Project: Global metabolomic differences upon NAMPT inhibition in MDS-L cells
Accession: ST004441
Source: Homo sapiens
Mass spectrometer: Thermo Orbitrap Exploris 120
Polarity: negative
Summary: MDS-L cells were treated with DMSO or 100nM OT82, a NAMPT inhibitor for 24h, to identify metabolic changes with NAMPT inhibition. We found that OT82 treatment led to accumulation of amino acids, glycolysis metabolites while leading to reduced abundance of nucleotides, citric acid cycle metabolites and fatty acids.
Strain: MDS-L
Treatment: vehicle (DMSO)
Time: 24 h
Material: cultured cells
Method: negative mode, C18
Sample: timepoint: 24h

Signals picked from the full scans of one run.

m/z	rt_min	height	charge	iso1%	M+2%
850.490	3.63	3.8e4	-	-	-
271.082	3.63	3.4e4	-	-	-
82.029	3.63	3.1e4	-	-	-
669.298	3.63	2.1e5	-	-	-
837.486	3.63	4.8e4	-	-	-
589.518	3.64	1.4e5	1	61	-
119.933	3.64	1.1e5	-	-	-
525.201	3.64	9.8e4	-	-	-
429.213	3.64	5.7e4	-	-	-
383.189	3.64	5.7e4	-	-	-
243.124	3.64	4.4e4	-	-	-
590.472	3.64	3.8e4	-	-	-
367.272	3.64	3.7e4	-	-	-
272.794	3.64	3.6e4	-	-	-
257.067	3.64	3.0e4	-	-	-
423.182	3.64	2.2e5	1	25	-
319.241	3.64	1.1e5	-	-	-
272.971	3.64	9.2e4	-	-	-
160.868	3.64	8.2e4	-	-	-
347.094	3.64	5.7e4	-	-	-
329.270	3.64	5.5e4	-	-	-
235.820	3.64	4.4e4	-	-	-
162.866	3.64	4.4e4	-	-	-
445.239	3.64	3.8e4	-	-	-
834.523	3.64	3.3e4	-	-	-
567.536	3.64	1.7e5	1	45	-
341.223	3.64	1.5e5	1	22	37
419.151	3.64	1.4e5	1	27	-
523.349	3.64	1.4e5	-	-	-
758.659	3.64	9.1e4	1	35	-
321.238	3.64	5.7e4	-	-	-
227.961	3.64	5.6e4	-	-	-
368.242	3.64	4.8e4	-	-	-
691.537	3.64	3.9e4	-	-	-
445.372	3.65	2.0e5	1	38	-
160.943	3.65	1.4e5	-	-	-
351.252	3.65	9.8e4	-	-	-
589.469	3.65	8.4e4	-	-	-
100.926	3.65	7.4e4	-	-	-
257.139	3.65	3.5e4	-	-	-
182.989	3.65	3.4e4	-	-	-
447.270	3.65	3.1e4	-	-	-
171.832	3.65	7.4e4	-	-	-
614.563	3.66	3.7e5	1	24	-
71.014	3.66	3.6e4	-	-	-
248.582	3.66	3.3e4	-	-	-
122.024	3.66	3.1e4	-	-	-
234.820	3.66	1.6e5	-	-	-
380.256	3.66	1.2e5	-	-	-
670.300	3.66	9.5e4	-	-	-
276.054	3.66	5.3e4	-	-	-
116.962	3.66	4.5e4	-	-	-
145.027	3.66	4.5e4	-	-	-
146.962	3.66	4.4e4	-	-	-
399.975	3.66	4.2e4	-	-	-
259.865	3.66	3.9e4	-	-	-
314.785	3.66	3.7e4	-	-	-
218.852	3.67	2.5e5	-	-	-
343.886	3.67	1.7e5	-	-	-
381.249	3.67	4.7e4	-	-	-
135.043	3.67	4.5e4	-	-	-
200.986	3.67	4.3e4	-	-	-
97.931	3.67	3.5e4	-	-	-
258.955	3.67	3.1e4	-	-	-
160.938	3.68	3.6e5	-	-	-
132.900	3.68	3.3e5	-	-	-
119.933	3.68	1.4e5	-	-	-
116.893	3.68	8.1e4	-	-	-
341.891	3.68	3.8e4	-	-	-
114.949	3.68	3.8e5	-	-	-
343.171	3.68	2.4e5	-	-	-
345.883	3.68	1.2e5	-	-	-
155.866	3.68	8.5e4	-	-	-
421.148	3.68	7.3e4	-	-	-
199.851	3.68	6.3e4	-	-	-
116.904	3.68	4.9e4	-	-	-
160.911	3.68	4.8e4	-	-	-
416.704	3.68	4.8e4	-	-	-
177.913	3.68	4.5e4	-	-	-
116.954	3.68	4.3e4	-	-	-
359.135	3.68	3.1e4	-	-	-
420.152	3.68	2.9e4	-	-	-
309.280	3.68	1.0e5	-	-	-
236.817	3.68	5.7e4	-	-	-
298.857	3.68	4.0e4	-	-	-
343.177	3.68	3.7e4	-	-	-
116.964	3.69	7.7e4	-	-	-
317.779	3.69	8.2e4	-	-	-
571.325	3.69	4.4e4	-	-	-
401.141	3.69	3.9e4	-	-	-
399.975	3.69	3.8e4	-	-	-
248.973	3.69	3.6e4	-	-	-
585.528	3.69	3.4e4	-	-	-
288.778	3.69	3.4e4	-	-	-
346.883	3.69	3.3e4	-	-	-
258.864	3.70	1.2e5	-	-	-
115.921	3.70	8.0e4	-	-	-
116.947	3.70	6.4e4	-	-	-
146.966	3.70	2.8e4	-	-	-
316.779	3.70	2.0e5	-	-	-
338.761	3.70	1.0e5	-	-	-
69.009	3.70	6.1e4	-	-	-
678.552	3.70	4.7e4	-	-	-
271.082	3.70	4.2e4	-	-	-
187.025	3.70	4.1e4	-	-	-
199.007	3.70	4.0e4	-	-	-
403.289	3.70	3.2e4	-	-	-
342.178	3.71	7.6e4	-	-	-
272.794	3.71	3.3e4	-	-	-
526.203	3.71	3.1e4	-	-	-
877.509	3.71	3.1e4	-	-	-
366.222	3.71	8.7e4	-	-	-
116.914	3.71	5.4e4	-	-	-
130.957	3.71	4.7e4	-	-	-
655.457	3.71	3.9e4	-	-	-
219.852	3.72	5.2e4	-	-	-
212.979	3.72	3.8e4	-	-	-
759.508	3.72	4.7e4	-	-	-
535.413	3.73	8.9e4	-	-	-
182.989	3.73	4.8e4	-	-	-
147.959	3.73	1.9e5	-	-	-
162.866	3.73	5.5e4	-	-	-
201.957	3.73	2.5e5	-	-	-
82.954	3.73	2.3e5	-	-	-
72.993	3.73	2.0e5	-	-	-
120.032	3.73	1.7e5	-	-	-
254.852	3.73	1.2e5	-	-	-
199.061	3.73	1.1e5	-	-	-
184.916	3.73	7.9e4	-	-	-
237.098	3.73	7.4e4	-	-	-
281.249	3.73	7.1e4	-	-	-
199.170	3.73	5.4e4	-	-	-
101.934	3.73	5.3e4	-	-	-
115.950	3.73	4.8e4	-	-	-
214.827	3.73	4.7e4	-	-	-
361.150	3.73	4.4e4	-	-	-
258.845	3.73	4.4e4	-	-	-
100.934	3.74	3.9e5	-	-	-
143.071	3.74	2.1e5	-	-	-
198.932	3.74	2.0e5	-	-	-
213.077	3.74	1.6e5	-	-	-
365.164	3.74	1.5e5	-	-	-
189.041	3.74	1.5e5	-	-	-
201.040	3.74	1.4e5	-	-	-
425.185	3.74	1.4e5	-	-	-
157.886	3.74	1.3e5	-	-	-
127.040	3.74	1.3e5	-	-	-
240.077	3.74	1.2e5	-	-	-
176.884	3.74	1.0e5	-	-	-
143.035	3.74	9.5e4	-	-	-
535.403	3.74	8.3e4	-	-	-
272.820	3.74	7.7e4	-	-	-
194.049	3.74	7.5e4	-	-	-
257.067	3.74	7.0e4	-	-	-
164.035	3.74	6.7e4	-	-	-
286.987	3.74	6.5e4	-	-	-
177.056	3.74	6.2e4	-	-	-
227.041	3.74	5.2e4	-	-	-
317.088	3.74	5.1e4	-	-	-
68.002	3.74	4.4e4	-	-	-
165.019	3.74	3.6e5	-	-	-
134.866	3.74	3.4e5	-	-	-
187.061	3.74	2.9e5	-	-	-
285.083	3.74	2.4e5	-	-	-
174.887	3.74	2.3e5	-	-	-
97.066	3.74	1.9e5	-	-	-
257.846	3.74	1.8e5	-	-	-
227.093	3.74	1.8e5	-	-	-
83.025	3.74	1.6e5	-	-	-
259.082	3.74	1.6e5	-	-	-
163.040	3.74	1.1e5	-	-	-
245.067	3.74	1.1e5	-	-	-
255.088	3.74	1.1e5	-	-	-
133.051	3.74	1.0e5	-	-	-
247.119	3.74	9.0e4	-	-	-
377.299	3.74	8.4e4	-	-	-
345.155	3.74	7.4e4	-	-	-
145.087	3.74	7.4e4	-	-	-
183.066	3.74	7.0e4	-	-	-
313.129	3.74	6.5e4	-	-	-
315.109	3.74	6.3e4	-	-	-
126.905	3.74	6.1e4	-	-	-
367.358	3.74	5.9e4	-	-	-
343.140	3.74	5.9e4	-	-	-
205.072	3.74	5.7e4	-	-	-
169.087	3.74	5.7e4	-	-	-
712.486	3.74	5.7e4	-	-	-
145.014	3.74	5.2e4	-	-	-
200.986	3.74	5.0e4	-	-	-
147.066	3.74	4.4e4	-	-	-
407.266	3.74	3.6e4	-	-	-
396.764	3.74	3.2e4	-	-	-
245.103	3.75	3.9e5	1	12	-
203.056	3.75	2.6e5	-	-	-
168.034	3.75	2.2e5	-	-	-
161.100	3.75	2.0e5	-	-	-
863.565	3.75	2.0e5	1	83	-
157.051	3.75	1.7e5	-	-	-
229.108	3.75	1.5e5	-	-	-
516.391	3.75	1.4e5	-	-	-
